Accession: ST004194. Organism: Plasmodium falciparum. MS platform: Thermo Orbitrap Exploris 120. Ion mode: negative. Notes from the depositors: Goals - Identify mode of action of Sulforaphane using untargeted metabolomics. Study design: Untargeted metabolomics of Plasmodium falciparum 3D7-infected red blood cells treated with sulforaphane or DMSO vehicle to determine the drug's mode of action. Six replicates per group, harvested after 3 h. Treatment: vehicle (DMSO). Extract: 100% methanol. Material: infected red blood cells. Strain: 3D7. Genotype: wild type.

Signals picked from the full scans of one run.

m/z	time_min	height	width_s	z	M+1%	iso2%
76.604	7.53	6.6e5	15	-	-	-
579.282	7.53	3.3e5	15	-	-	-
93.020	7.53	7.1e4	10	-	-	-
689.466	7.56	9.7e4	10	-	-	-
267.066	7.57	3.6e5	15	-	-	-
160.061	7.57	1.0e5	18	-	-	-
203.104	7.57	6.3e4	22	-	-	-
377.135	7.60	7.7e4	13	-	-	-
461.182	7.60	7.6e4	16	-	-	-
450.175	7.65	1.4e5	43	-	-	-
482.229	7.65	1.2e5	17	-	-	-
143.916	7.65	9.5e4	13	-	-	-
139.007	7.65	7.4e4	55	-	-	-
716.303	7.66	9.6e4	11	-	-	-
244.130	7.66	8.4e4	20	-	-	-
275.047	7.66	8.0e4	30	-	-	-
217.083	7.68	2.4e5	16	-	-	-
93.020	7.70	7.4e4	4	-	-	-
270.216	7.70	6.8e4	74	-	-	-
455.182	7.71	5.6e5	18	1	20	-
891.381	7.71	6.4e4	13	-	-	-
251.071	7.73	2.1e5	17	-	-	-
655.290	7.73	2.0e5	11	-	-	-
416.187	7.74	5.5e5	16	1	14	-
357.089	7.74	8.7e4	13	-	-	-
72.588	7.76	1.5e5	15	-	-	-
529.299	7.76	9.5e4	43	-	-	-
239.098	7.76	9.2e4	9	-	-	-
531.275	7.79	2.2e5	40	-	-	-
736.275	7.79	8.7e4	26	-	-	-
313.078	7.79	8.1e4	103	-	-	-
165.041	7.80	2.2e5	10	-	-	-
481.161	7.82	4.0e5	13	1	24	-
637.349	7.82	1.5e5	84	-	-	-
76.715	7.85	3.1e5	57	-	-	-
735.272	7.85	2.4e5	38	-	-	-
918.602	7.85	1.1e5	40	-	-	-
93.021	7.85	7.8e4	8	-	-	-
565.266	7.85	6.6e4	14	-	-	-
499.168	7.86	1.0e5	14	-	-	-
103.999	7.88	2.0e5	67	-	-	-
175.061	7.88	7.0e4	13	-	-	-
532.278	7.88	6.9e4	36	-	-	-
317.126	7.89	1.1e5	18	-	-	-
93.020	7.89	7.7e4	5	-	-	-
925.380	7.91	9.3e4	32	1	61	-
184.061	7.91	8.9e4	42	-	-	-
372.141	7.91	6.4e4	16	-	-	-
254.067	7.92	9.8e4	15	-	-	-
198.994	7.92	7.3e4	18	-	-	-
329.124	7.92	7.2e4	19	-	-	-
438.236	7.94	4.2e5	16	-	-	-
89.022	7.94	2.3e5	8	-	-	-
555.224	7.94	1.2e5	15	-	-	-
924.377	7.95	1.9e5	37	-	-	-
498.176	7.95	1.9e5	40	-	-	-
512.203	7.95	8.3e4	26	-	-	-
335.068	7.97	3.3e5	45	-	-	-
689.389	7.97	1.4e5	13	-	-	-
82.954	7.97	1.2e5	15	-	-	-
528.235	7.97	9.7e4	19	-	-	-
93.021	7.97	8.8e4	4	-	-	-
183.103	7.97	7.9e4	30	-	-	-
395.112	7.97	7.8e4	5	-	-	-
374.133	7.97	6.8e4	11	-	-	-
686.278	7.98	1.4e5	39	-	-	-
638.352	7.98	6.5e4	28	-	-	-
186.045	8.00	3.4e5	14	-	-	-
221.012	8.00	1.5e5	7	-	-	-
513.146	8.00	1.4e5	49	-	-	-
515.283	8.00	1.4e5	47	-	-	-
524.177	8.00	8.7e4	14	-	-	-
345.111	8.00	6.6e4	12	-	-	-
790.551	8.00	6.3e4	6	-	-	-
247.093	8.01	4.3e5	15	1	12	-
89.026	8.01	3.8e5	14	-	-	-
676.335	8.01	2.1e5	16	-	-	-
744.555	8.01	1.4e5	44	-	-	-
237.074	8.01	1.2e5	17	-	-	-
535.290	8.03	3.9e5	15	1	37	37
89.026	8.03	3.8e5	10	-	-	-
373.130	8.03	3.6e5	11	-	-	-
165.041	8.03	2.5e5	20	-	-	-
91.029	8.03	1.8e5	16	-	-	-
89.028	8.03	1.3e5	6	-	-	-
439.239	8.03	9.9e4	19	-	-	-
198.077	8.03	7.3e4	16	-	-	-
326.024	8.03	6.6e4	23	-	-	-
112.986	8.04	1.6e5	8	-	-	-
475.211	8.04	1.6e5	5	-	-	-
93.001	8.04	8.3e4	10	-	-	-
95.980	8.06	8.3e4	37	-	-	-
192.083	8.06	6.9e4	19	-	-	-
280.236	8.09	1.4e5	119	-	-	-
213.186	8.09	9.5e4	34	-	-	-
237.052	8.11	7.8e4	16	-	-	-
85.029	8.12	8.7e4	12	-	-	-
237.022	8.12	6.8e4	6	-	-	-
692.427	8.14	3.2e5	7	-	-	-
313.079	8.14	7.7e4	10	-	-	-
